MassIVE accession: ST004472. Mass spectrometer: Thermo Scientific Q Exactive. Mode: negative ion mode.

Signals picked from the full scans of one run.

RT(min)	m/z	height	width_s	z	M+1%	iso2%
2.84	260.034	2.3e5	3	-	-	-
2.84	472.881	2.0e5	2	-	-	-
2.84	570.170	1.9e5	3	-	-	-
2.84	137.986	1.7e5	4	-	-	-
2.84	547.080	1.6e5	4	-	-	-
2.84	228.204	1.6e5	6	-	-	-
2.84	108.021	1.6e5	3	-	-	-
2.84	250.144	1.2e5	2	-	-	-
2.84	509.208	1.2e5	2	-	-	-
2.84	357.149	1.2e5	3	-	-	-
2.84	175.024	5.5e5	6	-	-	-
2.84	457.185	4.4e5	4	-	-	-
2.84	115.040	4.3e5	57	-	-	-
2.84	473.546	2.3e5	4	-	-	-
2.84	133.066	2.3e5	3	-	-	-
2.84	298.046	2.1e5	5	-	-	-
2.84	283.155	2.0e5	8	-	-	-
2.84	568.173	1.8e5	3	-	-	-
2.84	828.402	1.6e5	3	-	-	-
2.84	327.181	1.5e5	7	-	-	-
2.84	97.029	1.3e5	3	-	-	-
2.84	84.009	1.2e5	3	-	-	-
2.85	569.230	7.3e5	6	1	40	-
2.85	313.119	5.0e5	6	-	-	-
2.85	403.269	3.4e5	5	-	-	-
2.85	492.278	2.9e5	5	-	-	-
2.85	472.886	2.5e5	5	-	-	-
2.85	479.230	2.3e5	2	-	-	-
2.85	335.151	2.1e5	4	-	-	-
2.85	373.296	1.9e5	4	-	-	-
2.85	254.882	1.7e5	2	-	-	-
2.85	127.040	1.6e5	10	-	-	-
2.85	121.014	1.6e5	3	-	-	-
2.85	368.316	1.5e5	6	-	-	-
2.85	221.118	1.2e5	3	-	-	-
2.85	197.118	1.2e5	3	-	-	-
2.85	373.045	7.1e5	7	1	36	23
2.85	138.019	5.6e5	10	-	-	-
2.85	478.226	3.9e5	5	-	-	-
2.85	453.221	2.0e5	3	-	-	-
2.85	296.110	1.9e5	3	-	-	-
2.85	300.987	1.6e5	5	-	-	-
2.85	215.165	1.6e5	6	-	-	-
2.85	165.055	1.6e5	5	-	-	-
2.85	217.011	1.5e5	4	-	-	-
2.85	387.238	1.3e5	5	-	-	-
2.85	219.102	1.2e5	3	-	-	-
2.86	264.625	4.3e5	7	2	29	-
2.86	180.033	1.4e5	3	-	-	-
2.86	100.933	1.2e5	11	-	-	-
2.86	577.374	2.9e5	10	-	-	-
2.86	459.202	2.3e5	4	-	-	-
2.86	174.059	2.2e5	5	-	-	-
2.86	223.097	1.5e5	10	-	-	-
2.86	139.076	1.5e5	14	-	-	-
2.86	112.985	1.2e5	5	-	-	-
2.87	76.970	5.0e5	31	-	-	-
2.87	448.216	4.2e5	6	1	32	-
2.87	465.103	2.5e5	2	-	-	-
2.87	116.050	2.2e5	6	-	-	-
2.87	331.191	1.9e5	7	-	-	-
2.87	467.103	1.7e5	2	-	-	-
2.87	455.316	1.6e5	4	-	-	-
2.87	542.314	1.6e5	4	-	-	-
2.87	281.139	1.5e5	10	-	-	-
2.87	485.248	1.4e5	2	-	-	-
2.87	78.941	1.4e5	4	-	-	-
2.87	277.155	1.3e5	2	-	-	-
2.87	385.178	1.2e5	4	-	-	-
2.87	490.263	6.6e5	8	1	28	-
2.87	460.216	6.2e5	5	1	33	-
2.87	446.202	5.9e5	6	1	25	-
2.87	462.232	4.0e5	8	1	35	-
2.87	436.140	3.6e5	4	-	-	-
2.87	162.056	3.3e5	5	-	-	-
2.87	136.040	3.2e5	6	-	-	-
2.87	926.471	2.6e5	3	1	53	-
2.87	178.844	2.3e5	4	-	-	-
2.87	455.220	2.2e5	4	-	-	-
2.87	264.073	2.2e5	4	-	-	-
2.87	361.223	2.0e5	3	-	-	-
2.87	270.207	2.0e5	2	-	-	-
2.87	430.354	1.8e5	4	-	-	-
2.87	299.259	1.7e5	5	-	-	-
2.87	418.047	1.7e5	5	-	-	-
2.87	505.186	1.6e5	4	-	-	-
2.87	503.337	1.5e5	4	-	-	-
2.87	118.030	1.3e5	7	-	-	-
2.87	431.315	1.3e5	7	-	-	-
2.87	466.263	1.2e5	7	-	-	-
2.87	269.139	1.2e5	8	-	-	-
2.88	186.103	5.5e5	12	-	-	-
2.88	255.009	3.4e5	5	-	-	-
2.88	533.218	3.2e5	5	1	36	-
2.88	464.247	3.2e5	8	1	34	-
2.88	180.842	3.2e5	3	-	-	-
2.88	169.087	2.0e5	8	-	-	-
2.88	307.264	1.6e5	7	-	-	-
2.88	154.947	1.5e5	10	-	-	-
2.88	213.113	1.3e5	8	-	-	-
2.88	265.144	1.3e5	7	-	-	-
2.88	923.503	3.9e5	6	1	55	-
2.88	340.184	2.8e5	6	2	46	-
2.88	113.061	1.7e5	10	-	-	-
2.88	682.379	1.6e5	5	-	-	-
2.88	209.118	1.4e5	7	-	-	-
2.89	227.129	3.1e5	7	-	-	-
2.89	96.977	1.3e5	6	-	-	-
2.89	390.147	1.2e5	3	-	-	-
2.89	100.004	6.2e5	6	-	-	-
2.89	313.238	4.7e5	6	1	25	-
2.89	226.061	2.0e5	4	-	-	-
2.89	185.082	1.9e5	13	-	-	-
2.89	213.077	1.4e5	6	-	-	-
2.89	185.154	1.4e5	3	-	-	-
2.89	193.123	1.4e5	7	-	-	-
2.90	149.009	5.1e5	4	-	-	-
2.90	135.971	3.9e5	11	-	-	-
2.90	140.919	2.8e5	6	-	-	-
2.90	185.118	2.5e5	5	-	-	-
2.90	272.127	2.4e5	6	-	-	-
2.90	99.045	1.9e5	10	-	-	-
2.90	155.071	1.8e5	11	-	-	-
2.90	337.167	1.6e5	3	-	-	-
2.90	511.900	1.6e5	3	-	-	-
2.90	352.212	1.3e5	5	-	-	-
2.90	514.654	7.4e5	5	1	30	-
2.90	270.617	6.0e5	7	2	49	-
2.90	574.268	4.2e5	4	-	-	-
2.90	704.295	3.6e5	3	1	34	-
2.90	159.064	3.0e5	8	-	-	-
2.90	211.097	2.4e5	6	-	-	-
2.90	512.637	1.9e5	5	-	-	-
2.90	462.758	1.8e5	3	-	-	-
2.90	356.157	1.6e5	4	-	-	-
2.90	511.891	1.5e5	4	-	-	-
2.90	120.020	1.3e5	2	-	-	-
2.90	169.050	1.3e5	7	-	-	-
2.90	336.159	1.3e5	4	-	-	-
2.90	171.066	1.3e5	5	-	-	-
2.91	166.040	4.4e5	4	-	-	-
2.91	297.170	2.0e5	11	-	-	-
2.91	462.195	1.6e5	7	-	-	-
2.91	221.104	1.5e5	7	-	-	-
2.91	365.196	1.3e5	7	-	-	-
2.91	156.001	1.3e5	7	-	-	-
2.91	513.906	7.6e5	4	-	-	-
2.91	681.377	3.3e5	5	-	-	-
2.91	142.917	3.2e5	6	-	-	-
2.91	333.207	2.6e5	6	-	-	-
2.91	405.286	2.4e5	5	-	-	-
2.91	241.108	2.0e5	12	-	-	-
2.91	157.087	1.9e5	25	-	-	-
2.91	173.118	1.7e5	4	-	-	-
2.91	203.092	1.6e5	5	-	-	-
2.91	140.035	1.4e5	7	-	-	-
2.91	157.040	1.4e5	3	-	-	-
2.91	178.027	1.2e5	3	-	-	-
2.91	271.155	1.2e5	11	-	-	-
2.91	191.107	1.2e5	6	-	-	-
2.91	243.123	1.2e5	5	-	-	-
2.91	656.554	1.2e5	6	-	-	-
2.92	271.625	8.1e5	7	-	-	-
2.92	171.102	6.4e5	8	-	-	-
2.92	122.033	3.6e5	8	-	-	-
2.92	468.159	3.0e5	10	-	-	-
2.92	224.027	2.0e5	4	-	-	-
2.92	317.175	1.6e5	5	-	-	-
2.92	183.102	1.6e5	7	-	-	-
2.92	514.920	1.6e5	3	-	-	-
2.92	225.025	1.6e5	4	-	-	-
2.92	260.104	5.9e5	5	-	-	-
2.92	241.039	4.9e5	4	-	-	-
2.92	209.045	4.8e5	4	-	-	-
2.92	167.037	2.6e5	5	-	-	-
2.92	151.040	2.4e5	9	-	-	-
2.92	187.097	1.8e5	8	-	-	-
2.92	160.076	1.4e5	3	-	-	-
2.92	127.076	1.4e5	10	-	-	-
2.93	135.045	3.9e5	10	-	-	-
2.93	199.097	1.4e5	12	-	-	-
2.94	479.373	5.0e5	4	1	36	-
2.94	885.548	4.0e5	3	1	54	-
2.94	857.517	3.6e5	3	1	45	-
2.94	513.922	3.1e5	2	-	-	-
2.94	883.532	1.4e5	3	-	-	-
2.94	112.985	1.2e5	4	-	-	-
2.94	436.216	3.5e5	6	-	-	-
2.94	389.051	3.4e5	2	-	-	-
2.94	421.155	1.5e5	3	-	-	-
2.94	97.066	1.3e5	10	-	-	-
2.94	239.092	1.2e5	8	-	-	-
2.94	478.188	1.2e5	2	-	-	-
2.95	412.216	5.3e5	6	-	-	-
2.95	408.185	4.6e5	5	-	-	-
2.95	467.314	2.7e5	3	-	-	-
2.95	311.222	1.9e5	6	-	-	-
2.95	365.015	1.6e5	3	-	-	-
2.95	434.200	1.4e5	6	-	-	-
2.96	206.082	2.5e5	5	-	-	-
2.96	277.015	2.3e5	3	-	-	-
2.96	194.057	1.7e5	4	-	-	-
2.96	461.181	1.6e5	4	-	-	-
2.96	347.207	1.2e5	5	-	-	-
2.96	101.061	5.9e5	67	-	-	-
2.96	146.024	4.0e5	5	-	-	-
2.96	762.507	1.3e5	3	-	-	-
2.96	300.026	1.3e5	3	-	-	-
2.96	391.197	1.3e5	6	-	-	-
2.97	439.283	9.7e5	4	1	26	37
2.97	299.026	6.0e5	5	-	-	-
2.97	449.173	4.6e5	4	1	37	39
2.97	345.087	2.6e5	14	-	-	-
2.97	241.084	2.4e5	4	-	-	-
2.97	504.242	1.8e5	6	-	-	-
2.97	166.062	1.8e5	6	-	-	-
2.97	337.215	1.5e5	4	-	-	-
2.97	267.114	1.3e5	4	-	-	-
2.97	353.013	4.3e5	4	1	23	41
2.97	341.197	1.3e5	8	-	-	-
2.97	460.270	1.3e5	5	-	-	-
2.97	377.173	1.2e5	3	-	-	-
2.97	513.665	1.2e5	5	-	-	-
2.98	243.179	2.0e5	4	-	-	-
2.98	502.284	1.8e5	5	-	-	-
2.98	353.233	1.4e5	8	-	-	-
2.98	245.139	1.3e5	6	-	-	-
2.98	628.362	6.0e5	5	-	-	-
2.98	531.282	4.4e5	6	-	-	-
2.98	585.385	1.9e5	5	-	-	-
2.98	622.306	1.7e5	4	-	-	-
2.98	410.152	1.5e5	5	-	-	-
2.98	413.219	1.5e5	5	-	-	-
2.98	403.189	1.4e5	5	-	-	-
2.98	618.341	1.4e5	4	-	-	-
2.98	420.288	1.2e5	2	-	-	-
2.99	285.207	6.7e5	4	1	26	-
2.99	584.356	5.3e5	6	-	-	-
2.99	451.213	3.7e5	5	1	40	-
2.99	331.142	3.4e5	4	-	-	-
2.99	369.228	2.1e5	5	-	-	-
2.99	400.180	1.8e5	5	-	-	-
2.99	295.155	1.6e5	10	-	-	-
2.99	606.376	1.5e5	5	-	-	-
2.99	315.181	1.5e5	5	-	-	-
2.99	200.050	1.4e5	6	-	-	-
2.99	340.174	1.2e5	4	-	-	-
2.99	317.161	5.0e5	6	-	-	-
2.99	319.176	3.2e5	4	-	-	-
2.99	463.290	2.8e5	6	-	-	-
2.99	384.185	2.3e5	6	-	-	-
2.99	680.414	1.7e5	5	-	-	-
2.99	652.382	1.6e5	4	-	-	-
2.99	621.340	1.6e5	4	-	-	-
2.99	278.153	1.3e5	3	-	-	-
2.99	319.027	1.3e5	8	-	-	-
3.00	422.162	8.3e5	5	1	28	-
3.00	508.341	8.2e5	6	1	31	-
3.00	595.288	8.0e5	5	1	37	-
3.00	632.300	7.6e5	6	1	38	-
3.00	305.160	5.8e5	5	-	-	-
3.00	604.320	5.4e5	6	-	-	-
3.00	544.317	5.2e5	5	1	28	-
3.00	257.176	4.6e5	3	-	-	-
3.00	307.112	4.4e5	6	-	-	-
3.00	571.288	4.1e5	4	1	27	-
3.00	181.077	3.3e5	4	-	-	-
3.00	864.574	3.1e5	8	-	-	-
3.00	634.317	3.1e5	6	1	34	-
3.00	167.061	2.9e5	5	-	-	-
3.00	540.330	2.8e5	4	1	34	-
3.00	367.212	2.8e5	7	-	-	-
3.00	231.077	2.4e5	6	-	-	-
3.00	299.186	2.4e5	6	-	-	-
3.00	426.196	2.2e5	5	-	-	-
3.00	929.528	2.1e5	6	-	-	-
3.00	361.181	2.1e5	4	-	-	-
3.00	933.533	2.0e5	6	-	-	-
3.00	552.329	1.9e5	4	-	-	-
3.00	901.498	1.9e5	6	1	66	-
3.00	453.131	1.8e5	4	-	-	-
3.00	225.007	1.8e5	8	-	-	-
3.00	273.171	1.7e5	5	-	-	-
3.00	511.703	1.7e5	3	-	-	-
3.00	231.123	1.7e5	4	-	-	-
3.00	241.030	1.6e5	6	-	-	-
3.00	596.392	1.6e5	5	-	-	-
3.00	335.163	1.4e5	3	-	-	-
3.00	581.320	1.4e5	6	-	-	-
3.00	951.543	1.4e5	5	-	-	-
3.00	131.035	1.4e5	7	-	-	-
3.00	888.570	1.3e5	4	-	-	-
3.00	598.372	1.3e5	4	-	-	-
3.00	552.308	1.3e5	5	-	-	-
3.00	570.340	1.3e5	3	-	-	-
3.00	617.273	1.2e5	2	-	-	-
3.00	661.275	6.9e5	5	1	32	-
3.00	643.288	5.9e5	5	1	38	-
3.00	457.235	3.5e5	6	1	34	-
3.00	303.146	3.4e5	8	-	-	-
3.00	597.305	3.1e5	5	-	-	-
3.00	496.267	2.8e5	5	-	-	-
3.00	428.211	2.2e5	4	-	-	-
3.00	537.664	2.0e5	6	1	41	-
3.00	224.165	1.7e5	10	-	-	-
3.00	315.145	1.6e5	6	-	-	-
3.00	506.325	1.5e5	5	-	-	-
3.00	117.055	1.4e5	9	-	-	-
3.00	572.348	1.4e5	5	-	-	-
3.00	434.239	1.3e5	6	-	-	-
3.00	228.160	1.3e5	4	-	-	-
3.00	482.257	1.2e5	5	-	-	-
3.00	243.160	1.2e5	4	-	-	-
3.01	568.267	9.2e5	5	1	34	-
3.01	478.294	8.1e5	5	1	30	-
3.01	462.286	7.9e5	5	-	-	-
3.01	568.361	6.5e5	5	1	29	-
3.01	498.263	6.2e5	6	1	31	-
3.01	204.066	5.6e5	6	1	14	-
3.01	528.309	5.2e5	6	1	35	-
3.01	178.051	5.1e5	6	-	-	-
3.01	620.334	4.5e5	5	-	-	-
3.01	504.309	3.1e5	5	-	-	-
3.01	525.664	3.1e5	5	2	54	-
3.01	697.356	2.9e5	5	1	33	-
3.01	174.056	2.9e5	6	-	-	-
3.01	524.657	2.6e5	4	2	44	-
3.01	576.286	2.5e5	5	1	36	-
3.01	645.304	2.5e5	5	-	-	-
3.01	629.366	2.3e5	5	-	-	-
3.01	585.359	2.2e5	4	-	-	-
3.01	331.176	2.1e5	5	-	-	-
3.01	663.290	1.9e5	5	-	-	-
3.01	606.285	1.8e5	6	-	-	-
3.01	606.312	1.8e5	6	-	-	-
3.01	437.267	1.7e5	6	-	-	-
3.01	385.223	1.6e5	5	-	-	-
3.01	485.091	1.5e5	5	-	-	-
3.01	522.252	1.5e5	4	-	-	-
3.01	842.534	1.4e5	9	-	-	-
3.01	474.147	1.3e5	5	-	-	-
3.01	283.191	1.3e5	5	-	-	-
3.01	377.218	1.2e5	5	-	-	-
3.01	159.056	9.4e5	7	1	13	-
3.01	172.098	8.9e5	5	-	-	-
3.01	544.268	5.4e5	5	1	30	-
3.01	218.103	3.3e5	9	-	-	-
3.01	435.251	2.8e5	6	-	-	-
3.01	99.009	2.3e5	6	-	-	-
3.01	378.132	2.1e5	18	-	-	-
3.01	285.126	2.0e5	5	-	-	-
3.01	501.665	1.7e5	6	-	-	-
3.01	338.012	1.7e5	6	-	-	-
3.01	865.577	1.6e5	8	-	-	-
3.01	930.532	1.5e5	4	-	-	-
3.01	229.144	1.5e5	8	-	-	-
3.01	656.370	1.4e5	5	-	-	-
3.01	684.402	1.3e5	4	-	-	-
3.01	814.517	1.3e5	8	-	-	-
3.01	558.752	1.2e5	4	-	-	-
3.01	309.101	1.2e5	5	-	-	-
3.01	931.518	1.2e5	5	-	-	-
3.02	406.427	2.6e5	7	-	-	-
3.02	605.323	2.2e5	5	-	-	-
3.02	481.235	1.8e5	5	-	-	-
3.02	255.141	1.6e5	5	-	-	-
3.02	132.868	1.6e5	7	-	-	-
3.02	143.071	1.6e5	33	-	-	-
3.02	588.330	1.4e5	6	-	-	-
3.02	300.067	1.4e5	12	-	-	-
3.02	588.259	1.3e5	4	-	-	-
3.02	433.235	5.1e5	6	-	-	-
3.02	557.301	4.4e5	6	-	-	-
3.02	409.235	3.0e5	6	-	-	-
3.02	158.082	2.7e5	5	-	-	-
3.02	546.314	2.0e5	6	-	-	-
3.02	166.018	1.8e5	10	-	-	-
3.02	241.073	1.7e5	15	-	-	-
3.02	201.076	1.2e5	15	-	-	-
3.03	147.066	4.5e5	11	-	-	-
3.03	103.040	2.4e5	14	-	-	-
3.03	608.299	1.7e5	7	-	-	-
3.03	159.066	1.4e5	11	-	-	-
3.03	398.104	2.8e5	8	-	-	-
3.03	296.029	1.5e5	8	-	-	-
3.04	515.102	4.8e5	6	1	24	-
3.04	98.025	3.5e5	22	-	-	-
3.04	260.044	2.7e5	17	-	-	-
3.04	405.911	2.0e5	2	-	-	-
3.04	400.101	1.2e5	6	-	-	-
3.04	271.041	1.2e5	8	-	-	-
3.05	309.043	2.2e5	7	-	-	-
3.06	294.032	3.4e5	9	-	-	-
3.06	518.101	3.2e5	8	-	-	-
3.06	442.143	2.6e5	15	-	-	-
3.06	286.050	1.5e5	10	-	-	-
3.06	258.055	8.0e5	9	1	12	-
3.06	261.055	4.0e5	23	1	15	-
3.06	98.967	2.0e5	28	-	-	-
3.06	272.034	1.7e5	20	-	-	-
